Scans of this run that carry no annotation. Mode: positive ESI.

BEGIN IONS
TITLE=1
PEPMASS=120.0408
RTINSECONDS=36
76.9881 92
91.0077 483
92.0113 32
93.0232 32
95.0057 102
102.0038 43
103.0109 999
104.0151 78
105.0012 279
118.0254 94
120.0391 108
END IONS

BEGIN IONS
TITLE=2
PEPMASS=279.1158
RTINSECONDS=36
86.0126 90
93.0239 14
98.9311 19
103.0106 107
107.0067 14
120.0408 999
121.0443 74
132.0280 367
133.0316 17
146.0255 11
END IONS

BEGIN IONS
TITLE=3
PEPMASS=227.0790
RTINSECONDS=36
70.0133 352
71.0166 25
83.9965 656
85.0005 22
98.0155 29
102.0102 14
103.0133 12
104.9902 13
111.0109 11
116.0293 188
117.0318 12
120.0412 63
125.0318 367
126.0370 43
137.0331 15
153.0320 17
153.0685 105
154.0419 15
154.0742 22
181.0678 999
182.0717 87
183.0791 13
209.0661 127
210.0718 13
END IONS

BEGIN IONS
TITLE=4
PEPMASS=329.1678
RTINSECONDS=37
70.0134 200
72.0295 20
91.0071 19
96.9836 21
103.0105 46
104.9903 48
105.0275 19
107.0066 31
116.0290 45
120.0408 999
121.0440 63
127.0480 576
128.0520 30
131.0111 54
132.0429 141
140.0352 20
143.0211 23
144.0457 24
149.0250 185
155.0480 422
156.0514 40
161.0351 42
162.0584 26
166.0546 454
167.0553 25
169.1024 95
175.0801 20
197.1009 30
244.0756 23
246.0905 62
264.1032 168
265.1060 32
272.1420 25
292.1010 125
293.1031 32
310.1142 40
END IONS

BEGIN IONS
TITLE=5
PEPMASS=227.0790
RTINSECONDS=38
70.0135 284
71.0168 24
83.9964 538
84.9989 27
97.0297 11
98.0162 12
116.0297 124
120.0410 12
125.0319 370
126.0356 14
153.0310 12
153.0680 114
164.0377 14
181.0677 999
182.0709 76
209.0660 146
210.0674 12
227.0795 12
END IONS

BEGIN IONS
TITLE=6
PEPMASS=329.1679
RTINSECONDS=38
70.0135 276
83.9964 31
91.0090 47
103.0101 48
104.9907 68
116.0307 78
120.0407 522
121.0442 41
126.9994 34
127.0479 999
128.0510 59
130.0272 36
132.0427 204
134.0602 33
140.0337 54
143.0226 58
144.0460 44
149.0249 275
155.0477 692
156.0486 82
161.0352 77
162.0593 59
166.0545 252
169.1023 162
175.0764 39
178.0557 50
191.0549 31
197.1007 54
244.0751 36
246.0905 100
264.1035 273
265.1047 42
272.1417 60
292.1001 191
293.1036 59
310.1093 76
END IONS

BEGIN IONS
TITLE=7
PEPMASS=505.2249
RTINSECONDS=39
70.0145 17
86.0125 28
86.0485 14
102.0103 11
116.0299 44
120.0409 665
121.0446 39
129.0643 22
130.0125 15
132.0279 999
133.0307 61
136.0401 13
141.0659 15
147.0799 15
148.0239 11
155.0482 13
155.0843 11
166.0542 13
173.0615 11
173.0998 11
181.0689 15
183.0837 14
185.0645 11
199.0776 11
201.0937 11
209.0653 29
215.1156 12
227.0784 35
245.0568 11
261.0677 16
262.0918 13
279.1161 916
280.1187 193
281.1187 15
335.0779 19
458.2657 11
END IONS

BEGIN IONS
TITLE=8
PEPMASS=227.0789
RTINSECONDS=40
70.0136 270
71.0173 15
83.9962 446
84.9995 12
86.0493 16
97.0307 17
98.0151 14
102.0102 13
116.0296 96
116.9456 12
125.0318 347
126.0349 27
153.0323 18
153.0685 96
159.0257 10
164.0370 21
179.0503 13
181.0674 999
182.0707 91
209.0658 108
210.0697 13
END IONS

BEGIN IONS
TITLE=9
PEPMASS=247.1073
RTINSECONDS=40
69.0205 26
72.0284 28
73.9725 204
83.9958 32
84.0333 41
86.0125 66
86.0490 999
87.0502 45
87.9934 54
98.9314 33
109.9822 52
110.0299 50
111.0132 91
113.0657 36
116.9434 30
120.0408 51
121.0442 61
125.0335 27
129.0631 38
130.0459 25
132.0275 130
132.0661 189
134.9574 22
138.0546 33
139.0140 94
141.0640 66
142.0506 31
145.0416 32
153.0281 23
155.0835 190
156.0701 52
159.0264 29
166.0545 71
183.0825 42
184.0693 26
201.0968 155
END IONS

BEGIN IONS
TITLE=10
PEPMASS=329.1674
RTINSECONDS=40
70.0129 329
83.9973 58
84.0318 42
104.9898 123
116.0297 180
120.0401 196
127.0000 41
127.0481 999
128.0333 37
128.0501 79
130.0277 44
132.0435 162
140.0338 141
144.0448 34
149.0256 515
155.0482 709
156.0509 95
161.0338 57
162.0584 48
166.0545 82
167.0509 31
169.1026 148
173.0611 31
182.0897 38
185.0627 49
197.1003 43
244.0751 31
245.0664 62
246.0899 90
264.1036 232
265.1055 36
272.1419 52
289.0588 41
292.1018 177
293.1053 49
310.1103 40
END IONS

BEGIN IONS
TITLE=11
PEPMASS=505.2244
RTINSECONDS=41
84.0336 18
86.0122 21
86.0495 22
116.0292 45
120.0410 575
121.0448 49
129.0649 28
130.0097 18
132.0279 849
133.0314 64
136.0397 15
147.0409 20
155.0477 24
155.0833 20
171.0444 17
181.0719 16
183.0831 13
187.0819 14
189.0555 16
199.0796 13
201.1004 19
209.0665 24
215.1118 18
216.1061 16
217.0564 18
227.0802 35
245.0601 14
262.0854 15
279.1157 999
280.1194 205
281.0013 14
281.1193 25
284.1075 13
299.0184 15
335.0793 18
458.2621 15
END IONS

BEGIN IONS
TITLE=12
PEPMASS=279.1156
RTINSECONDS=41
67.9972 12
86.0128 104
91.0082 11
93.0244 17
103.0107 103
120.0408 999
121.0443 73
132.0280 367
133.0315 19
136.0387 26
END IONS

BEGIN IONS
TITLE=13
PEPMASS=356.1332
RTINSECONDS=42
70.0147 158
83.9966 339
84.0334 112
86.0127 72
86.0487 122
102.0116 231
104.9907 85
110.0287 54
116.0299 999
120.0406 250
121.0452 59
122.0219 47
127.0486 48
129.0281 105
129.0661 110
130.0492 57
132.0269 123
141.0647 49
142.0497 48
143.0838 58
148.0258 62
167.0503 426
169.0652 90
178.0416 66
181.0672 84
183.0828 58
187.0797 51
189.0584 172
195.0479 214
209.0661 71
211.0845 61
213.0635 187
214.0644 47
227.0805 102
245.0933 57
279.1155 58
END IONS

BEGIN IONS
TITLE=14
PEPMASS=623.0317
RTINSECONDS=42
132.0273 68
155.0479 46
279.1161 94
289.9268 41
331.9394 66
351.9483 54
353.9445 39
393.9597 144
413.9676 111
415.9639 116
455.9793 158
457.9762 38
475.9877 178
477.9828 302
540.0035 767
541.0065 71
558.0148 292
623.0320 999
END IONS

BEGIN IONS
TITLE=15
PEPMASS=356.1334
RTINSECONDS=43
70.0133 200
83.9963 429
84.0323 94
86.0116 105
86.0489 55
102.0110 280
104.9917 57
110.0292 69
116.0295 999
117.0342 68
120.0410 200
121.0436 61
129.0263 134
130.0109 54
132.0283 204
138.0166 45
141.0673 63
148.0247 50
163.0425 97
167.0490 267
168.0564 68
169.0667 42
175.0887 51
178.0472 45
181.0665 69
183.0817 78
187.0780 48
189.0582 135
195.0492 258
209.0659 71
213.0617 189
227.0797 204
241.0612 52
245.0930 81
279.1134 68
289.0561 47
END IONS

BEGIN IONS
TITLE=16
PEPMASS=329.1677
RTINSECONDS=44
70.0133 332
72.0305 78
74.0103 58
83.9960 91
102.0098 49
104.9903 291
116.0293 461
117.0339 57
120.0385 159
127.0479 999
128.0519 78
129.0339 48
129.0632 94
132.0440 75
138.0534 51
139.0507 67
140.0344 435
141.0684 90
149.0251 973
150.0273 89
152.0377 48
155.0474 564
167.0515 103
169.1030 215
183.0833 151
185.0608 137
186.0973 71
199.0825 49
213.0978 60
245.0651 89
246.0892 52
264.1024 215
272.1404 72
289.0602 98
292.1013 79
310.1158 60
END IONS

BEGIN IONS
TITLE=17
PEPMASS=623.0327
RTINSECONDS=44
127.0491 49
132.0280 63
155.0467 38
279.1167 82
289.9257 48
331.9404 68
351.9480 51
393.9609 127
413.9680 95
415.9633 94
455.9799 111
457.9757 46
475.9873 152
477.9833 292
540.0028 760
541.0049 84
558.0150 234
623.0320 999
END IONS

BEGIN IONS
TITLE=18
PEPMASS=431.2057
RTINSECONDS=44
70.0136 60
84.0335 39
86.0122 305
86.0492 190
102.0114 44
116.0291 115
127.0482 50
130.0112 49
139.0474 36
141.0655 39
143.0453 294
143.0821 52
148.0260 111
155.0482 36
157.0651 42
159.0453 37
170.0113 49
171.0451 334
173.0255 46
175.0869 65
183.0818 54
185.0612 38
187.0441 55
189.0594 49
199.0808 36
199.1192 86
201.0976 72
205.0559 228
215.1145 86
227.1145 41
229.0909 42
258.1339 46
300.1005 52
318.1147 999
319.1187 106
431.2048 100
END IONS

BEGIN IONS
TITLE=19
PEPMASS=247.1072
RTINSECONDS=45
69.0177 48
69.9759 40
70.0130 53
72.9736 29
73.9737 298
83.9958 36
84.0328 43
86.0128 117
86.0485 999
87.0532 46
87.9927 85
98.9308 35
109.9809 74
112.0697 26
113.0647 68
116.0299 95
116.9441 45
120.0407 49
129.0625 40
132.0280 150
132.0634 220
134.9571 30
138.0533 39
139.0144 43
141.0315 51
141.0662 133
145.0423 26
155.0831 144
156.0666 31
158.0278 31
166.0552 96
167.0536 36
175.0566 45
181.0273 33
183.0815 73
201.0955 73
END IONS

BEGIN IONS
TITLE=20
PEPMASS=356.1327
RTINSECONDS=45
70.0136 261
83.9971 445
86.0129 65
86.0480 63
102.0112 348
104.9907 43
110.0291 61
112.0691 77
116.0299 999
120.0401 127
129.0286 69
129.0640 103
130.0154 41
132.0281 153
136.0389 57
141.0657 50
143.0836 90
155.0492 49
155.0865 51
163.0430 43
167.0507 458
175.0878 43
178.0437 96
181.0648 59
183.0840 80
184.0320 54
189.0587 121
193.1068 42
195.0481 238
196.0498 48
209.0643 115
213.0621 133
224.0560 71
227.0782 174
245.0923 108
279.1141 65
END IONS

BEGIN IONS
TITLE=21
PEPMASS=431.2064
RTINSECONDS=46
84.0325 40
86.0126 235
86.0481 135
102.0117 50
114.0133 59
116.0287 65
127.0474 30
129.0643 42
130.0126 45
141.0665 29
142.0144 57
143.0453 179
143.0798 28
145.0235 31
148.0266 98
155.0508 36
157.0654 27
170.0115 43
171.0454 357
173.0619 29
175.0874 40
181.0648 32
183.0829 29
187.0432 58
189.0599 64
199.1181 85
201.0967 85
205.0563 219
215.1136 37
227.0803 37
227.1141 86
229.0963 33
258.1312 39
318.1149 999
319.1171 168
431.2076 55
END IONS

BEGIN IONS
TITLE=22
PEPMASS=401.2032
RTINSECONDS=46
70.0134 300
84.0320 361
96.0358 266
110.0546 285
112.0447 172
116.0300 174
125.0310 228
127.0494 275
129.0626 331
130.0479 170
140.0369 225
141.0665 715
152.0468 210
153.0335 228
153.0688 522
155.0478 245
155.0836 747
171.0450 148
173.0645 220
173.0977 164
181.0685 296
183.0872 318
183.1211 384
191.0403 221
199.0806 357
201.0974 999
213.0611 239
244.1403 188
258.1336 481
288.1023 742
298.1596 657
302.1277 323
340.1847 195
357.2103 669
358.2120 209
401.2042 995
END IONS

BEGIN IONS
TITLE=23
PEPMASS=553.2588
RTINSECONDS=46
70.0126 112
110.0287 76
116.0294 312
120.0408 193
127.0478 999
129.0645 76
132.0272 663
136.0396 132
155.0476 814
156.0502 102
167.0514 71
171.0452 164
181.0693 136
183.0831 92
189.0583 118
201.0976 71
209.0654 178
213.0968 72
229.0944 971
229.1299 139
230.0999 185
250.0959 156
268.1103 262
279.1165 562
286.1202 276
325.1365 197
366.1631 69
383.1805 109
399.1788 369
422.1935 165
423.1936 70
456.2082 81
496.2365 199
497.2424 77
551.2101 63
553.2607 514
END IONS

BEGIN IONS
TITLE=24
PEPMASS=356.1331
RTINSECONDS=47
70.0133 216
83.9970 353
84.0326 62
86.0134 85
86.0481 98
102.0109 311
112.0717 80
116.0300 999
117.0344 49
120.0403 212
121.0455 47
129.0263 82
129.0641 92
132.0271 170
136.0403 50
141.0660 62
142.0479 54
163.0425 50
167.0491 311
169.0674 50
173.0612 56
175.0900 40
178.0431 43
181.0676 37
183.0827 70
189.0577 73
195.0479 295
209.0649 53
211.0810 68
213.0607 135
224.0541 59
227.0780 141
241.0602 60
245.0914 138
279.1188 55
314.2078 40
END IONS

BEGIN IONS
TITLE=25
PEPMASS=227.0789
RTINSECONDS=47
70.0137 333
71.0179 32
83.9961 408
84.0343 52
86.0475 104
91.0072 72
98.0190 44
110.0539 38
116.0293 439
116.9452 101
119.0083 72
123.0055 77
125.0330 452
128.0312 36
130.0133 31
132.9263 36
133.0362 31
134.0316 46
134.9640 29
136.0383 306
137.0434 51
139.9991 34
141.0662 79
147.0161 56
149.0352 48
151.0135 45
153.0668 125
158.9992 44
163.0570 30
175.9922 33
181.0670 999
182.0702 141
209.0672 166
END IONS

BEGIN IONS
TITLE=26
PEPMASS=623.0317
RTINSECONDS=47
132.0271 70
155.0478 43
279.1159 113
289.9260 53
331.9396 85
351.9464 65
353.9418 42
393.9599 163
413.9695 108
415.9637 99
455.9799 187
457.9765 47
475.9867 203
477.9839 320
478.9854 43
540.0032 920
541.0046 107
558.0141 310
623.0318 999
END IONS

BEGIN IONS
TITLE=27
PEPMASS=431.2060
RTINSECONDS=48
70.0136 54
86.0126 273
86.0484 163
102.0112 47
114.0137 33
116.0299 113
129.0637 51
130.0099 54
141.0345 33
141.0673 31
143.0466 257
148.0265 85
158.0609 31
159.0440 44
166.0550 31
170.0131 32
171.0449 411
172.0477 40
175.0896 66
183.0838 40
183.1201 36
185.0306 37
187.0414 51
189.0575 82
199.1160 100
201.0959 63
205.0556 217
227.1173 71
229.0929 32
247.1058 59
255.1212 30
284.1412 34
300.1011 46
318.1143 999
319.1184 183
431.2060 111
END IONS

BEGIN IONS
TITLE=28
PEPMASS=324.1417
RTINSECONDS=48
70.0132 463
83.9961 373
84.0324 130
86.0489 64
110.0278 86
112.0444 35
116.0306 495
117.0341 58
120.0156 34
120.0400 91
129.0665 60
134.0317 48
136.0380 77
140.0336 62
148.0423 49
151.0504 33
153.0321 32
155.0812 39
166.0307 114
173.0609 35
180.0782 35
181.0275 57
181.0681 999
182.0700 141
183.1192 41
191.0553 40
191.0913 51
201.0968 81
209.0645 145
213.0213 42
213.0970 323
232.0232 34
265.0286 60
283.0413 95
301.0594 70
322.1649 33
END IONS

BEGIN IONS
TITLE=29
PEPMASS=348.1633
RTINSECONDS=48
72.0292 57
73.9741 94
83.9960 172
84.0355 69
86.0494 876
87.0530 90
98.9313 166
102.0104 137
110.0276 104
113.0681 64
116.0280 65
120.0244 218
126.0136 69
129.0669 121
134.9576 58
138.0554 93
139.0503 60
141.0675 62
142.0483 62
146.0243 66
152.9725 80
153.0300 60
154.0152 132
155.0835 296
157.0241 69
171.0476 76
173.0970 297
175.0830 104
183.0839 502
184.0704 161
189.0580 196
201.0957 999
202.0976 122
215.1150 76
249.0647 169
346.1235 205
END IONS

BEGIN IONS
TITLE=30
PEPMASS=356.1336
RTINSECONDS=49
70.0132 285
83.9964 451
84.0325 88
85.0002 42
86.0127 46
102.0111 284
112.0699 40
116.0297 999
117.0316 61
120.0411 150
129.0276 83
129.0642 78
130.0119 52
132.0276 148
139.0507 45
141.0674 91
148.0260 56
163.0441 60
167.0502 393
169.0661 38
173.0611 44
175.0865 38
178.0432 64
181.0696 67
183.0822 68
195.0500 252
209.0617 63
211.0779 58
213.0617 132
224.0529 80
226.0990 37
227.0802 134
241.0615 73
244.1079 41
245.0911 130
279.1183 71
END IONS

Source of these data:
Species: Xenorhabdus hominickii
MS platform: impact HD
Setting: growth temperature 30 C
Strain: DSM 17903
Extract: water
Medium: DSMZ medium 1
Study: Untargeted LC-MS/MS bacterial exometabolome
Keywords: Natural products
Accession: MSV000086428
